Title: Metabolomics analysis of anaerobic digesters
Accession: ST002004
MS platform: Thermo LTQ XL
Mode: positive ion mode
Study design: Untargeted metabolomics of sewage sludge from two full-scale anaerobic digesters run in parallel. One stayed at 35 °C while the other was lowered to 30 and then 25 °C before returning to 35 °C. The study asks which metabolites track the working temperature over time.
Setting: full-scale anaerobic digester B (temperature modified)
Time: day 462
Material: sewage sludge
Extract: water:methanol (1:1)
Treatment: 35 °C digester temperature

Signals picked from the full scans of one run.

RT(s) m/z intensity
759 212.086 4.2e4
759 308.085 3.3e4
759 168.122 8.5e3
760 594.206 3.5e4
760 219.097 3.4e4
760 345.170 2.9e4
760 459.136 2.3e4
760 80.993 1.7e4
760 256.973 9.2e3
761 268.103 4.1e4
762 288.110 2.3e5
762 118.086 1.6e4
762 305.156 8.6e3
763 326.068 6.5e4
763 258.110 2.4e4
763 285.973 1.1e4
763 164.140 9.3e3
764 402.047 1.7e4
764 270.093 1.4e4
764 610.178 1.4e4
764 384.025 1.4e4
764 151.096 1.3e4
764 306.263 1.2e4
764 338.967 1.2e4
765 268.097 3.3e4
765 146.093 1.7e4
766 449.216 5.6e4
766 96.921 2.7e4
766 345.170 2.0e4
766 286.101 1.7e4
767 269.101 1.3e4
768 146.094 2.3e4
768 463.302 1.7e4
769 123.091 1.0e5
769 178.125 6.2e4
769 288.203 3.8e4
769 59.061 1.2e4
770 82.944 8.3e3
771 268.098 1.9e4
771 193.141 1.1e4
772 286.107 5.6e4
773 268.103 3.4e4
774 286.130 1.4e4
774 507.328 1.0e4
774 222.152 2.2e4
774 114.091 1.5e4
774 240.015 1.3e4
774 142.938 9.6e3
775 165.109 2.5e5
775 164.100 1.2e4
776 325.073 8.2e4
777 308.103 3.3e4
777 286.092 9.7e3
778 193.141 1.0e4
779 88.075 1.7e5
779 101.071 2.2e4
779 286.127 2.0e4
779 122.964 1.7e4
779 98.918 1.2e4
780 74.096 1.9e5
780 268.096 4.3e4
780 286.099 1.8e4
780 217.104 1.4e4
780 172.152 1.1e4
780 199.180 1.1e4
781 165.109 2.5e5
781 104.107 2.7e4
782 77.071 1.4e4
782 83.060 8.7e3
783 286.106 3.6e4
784 136.940 9.5e4
785 288.117 3.0e4
785 324.076 1.5e4
785 166.116 1.2e4
785 384.025 1.2e4
786 204.141 3.4e4
786 96.921 2.8e4
786 193.145 1.4e4
786 207.159 1.3e4
787 364.091 4.7e4
787 101.071 2.7e4
787 80.948 1.6e4
787 99.091 1.4e4
788 165.109 3.6e5
788 286.121 3.8e4
788 406.073 1.1e4
789 74.096 1.9e5
789 164.106 9.1e4
789 178.125 8.3e4
789 168.122 1.1e4
790 286.107 3.8e4
790 194.809 1.1e4
790 81.987 4.1e4
790 59.061 1.2e4
790 284.084 1.2e4
791 192.141 1.5e5
791 286.123 2.9e4
791 166.114 2.2e4
791 360.958 1.2e4
791 261.130 1.0e4
791 325.049 8.0e3
792 98.975 1.3e4
792 327.070 8.6e3
793 114.091 2.0e4
793 420.970 1.7e4
793 324.060 1.3e4
794 120.966 3.2e5
794 82.026 2.1e4
794 158.984 1.3e4
794 218.943 1.2e4
795 200.017 1.2e4
795 112.895 8.4e3
796 222.005 7.6e4
796 200.018 2.1e4
796 193.141 1.5e4
796 402.047 1.2e4
797 317.988 1.2e4
797 202.027 1.2e4
797 151.096 1.2e4
797 377.006 9.4e3
797 130.058 9.1e3
798 180.978 3.5e5
798 278.955 5.4e4
798 242.087 3.8e4
798 98.975 2.1e4
798 305.087 2.0e4
798 320.094 1.3e4
798 164.126 8.2e3
799 286.107 4.0e4
799 164.140 2.7e4
799 164.080 2.6e4
799 308.089 1.0e4
799 507.327 1.0e4
800 164.107 1.2e5
800 325.072 6.1e4
800 268.103 2.8e4
800 164.101 2.4e4
800 158.985 2.0e4
800 200.029 1.9e4
800 316.001 1.7e4
800 420.971 1.1e4
801 164.120 2.4e4
803 240.999 1.0e5
803 326.067 3.9e4
804 166.112 2.1e4
804 82.026 1.6e4
804 180.987 1.4e4
804 149.117 1.1e4
804 90.526 9.8e3
804 270.094 8.3e3
805 158.988 8.0e3
806 118.086 1.5e4
806 192.052 8.6e3
806 164.103 5.1e4
806 243.287 8.0e3
807 171.149 6.1e4
807 131.117 5.1e4
807 286.106 3.1e4
807 200.019 2.2e4
807 131.162 1.6e4
807 237.944 1.4e4
807 164.095 1.3e4
807 202.019 1.1e4
807 100.112 9.9e3
807 305.156 9.3e3
807 474.976 8.5e3
809 286.107 3.4e4
809 165.115 2.1e4
809 60.045 9.4e3
810 419.276 2.2e4
810 164.091 1.2e4
810 122.964 1.1e4
811 325.073 5.0e4
811 158.983 1.6e4
811 193.144 1.2e4
811 346.051 1.1e4
812 268.103 2.2e4
812 118.086 2.0e4
812 219.037 1.2e4
813 164.116 3.7e4
813 101.071 2.8e4
813 288.117 2.5e4
814 98.975 2.5e4
814 268.098 3.0e4
814 124.095 1.3e4
815 163.132 9.0e3
816 114.091 1.7e4
817 123.091 1.8e5
817 274.187 2.6e4
817 268.103 2.3e4
817 151.096 1.2e4
818 146.094 2.6e4
818 141.005 1.2e4
818 507.329 1.2e4
818 214.084 1.1e4
818 77.004 8.8e3
819 158.996 2.1e5
820 260.197 5.0e4
820 449.216 3.4e4
820 218.943 9.6e3
